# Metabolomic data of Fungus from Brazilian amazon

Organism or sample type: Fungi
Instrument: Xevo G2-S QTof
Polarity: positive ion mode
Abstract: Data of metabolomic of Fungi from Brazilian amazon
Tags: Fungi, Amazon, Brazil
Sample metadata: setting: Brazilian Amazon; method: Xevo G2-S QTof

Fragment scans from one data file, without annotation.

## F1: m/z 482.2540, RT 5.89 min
(105.0695 6) | (119.0861 8) | (121.0650 100) | (122.0670 8) | (135.0818 10)
(139.0751 6) | (143.0837 10) | (147.0796 9) | (150.0914 29) | (161.0965 6)
(171.0805 10) | (173.0956 10) | (187.1096 6) | (199.1101 6)

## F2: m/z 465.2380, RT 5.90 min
(121.0647 3) | (380.1863 2) | (381.1920 2) | (419.2484 2) | (425.1792 4)
(432.2149 4) | (446.2256 2) | (446.2360 6) | (447.2345 13) | (448.2454 12)
(449.2511 3) | (450.2277 38) | (451.2286 9) | (465.2448 100)

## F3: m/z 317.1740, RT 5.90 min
(130.0659 23) | (132.0803 23) | (133.0986 20) | (158.0590 100) | (205.0487 18)
(242.1284 35) | (243.1326 16) | (245.1136 60) | (257.1509 97) | (258.1537 23)
(260.1019 25) | (274.1537 65) | (275.1602 93) | (317.1711 90)

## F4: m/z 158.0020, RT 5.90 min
(102.0128 21) | (102.0331 100) | (105.0719 16) | (106.9908 16) | (110.0197 70)
(111.0191 71) | (112.0196 27) | (120.0245 43) | (121.0636 14) | (125.9856 25)
(128.9497 14) | (130.0061 15) | (141.9580 12) | (157.9999 14)

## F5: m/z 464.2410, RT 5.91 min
(105.0714 7) | (107.0502 12) | (119.0871 12) | (121.0642 100) | (122.0686 11)
(135.0808 6) | (136.0807 7) | (141.0672 5) | (145.0998 13) | (147.1173 6)
(159.0785 7) | (161.0946 5) | (171.0815 7) | (380.2003 6)

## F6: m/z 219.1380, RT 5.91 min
(119.0895 3) | (121.0662 47) | (122.0718 5) | (135.0452 3) | (147.1198 3)
(159.0807 2) | (161.1345 5) | (163.1147 2) | (179.0730 8) | (201.1318 3)
(201.1645 3) | (203.1829 33) | (204.1860 4) | (219.1414 100)

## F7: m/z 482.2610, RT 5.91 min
(121.0652 76) | (121.0706 23) | (150.0909 14) | (320.1632 41) | (348.1957 14)
(411.2109 19) | (428.2187 28) | (428.2323 24) | (446.2350 100) | (447.2393 29)
(448.2434 15) | (464.2440 93) | (464.2557 34) | (465.2404 32)

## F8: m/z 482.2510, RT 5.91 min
(119.0834 19) | (121.0631 100) | (140.0512 14) | (145.0995 14) | (147.0798 21)
(150.0931 26) | (176.0716 59) | (199.1126 36) | (225.1621 18) | (235.1509 15)
(238.1052 20) | (277.1590 38) | (294.1468 24) | (320.1639 15)

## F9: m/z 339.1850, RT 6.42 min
(115.0561 3) | (133.0664 12) | (137.0480 100) | (138.0496 7) | (147.0823 4)
(203.1458 9) | (301.1438 3) | (339.1867 48)

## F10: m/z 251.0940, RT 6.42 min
(145.0669 13) | (151.0786 17) | (174.0698 13) | (174.1025 13) | (177.0946 100)
(178.0967 14) | (190.0661 32) | (191.0726 29) | (205.0903 88) | (218.0617 47)
(233.0854 94) | (234.0893 21) | (236.0725 53) | (251.0971 44)

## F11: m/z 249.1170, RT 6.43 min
(102.0364 1) | (110.0228 1) | (111.0224 1) | (112.0197 1) | (205.1268 1)
(231.1429 4) | (232.1445 1) | (233.0856 2) | (234.0924 1) | (249.1181 100)

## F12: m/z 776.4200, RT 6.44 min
(126.0563 23) | (133.1024 3) | (138.0563 11) | (144.0676 2) | (147.1181 4)
(163.0615 3) | (168.0672 12) | (175.1142 3) | (186.0782 16) | (187.1356 3)
(204.0892 100) | (205.0917 13) | (207.1399 5) | (261.1361 4)
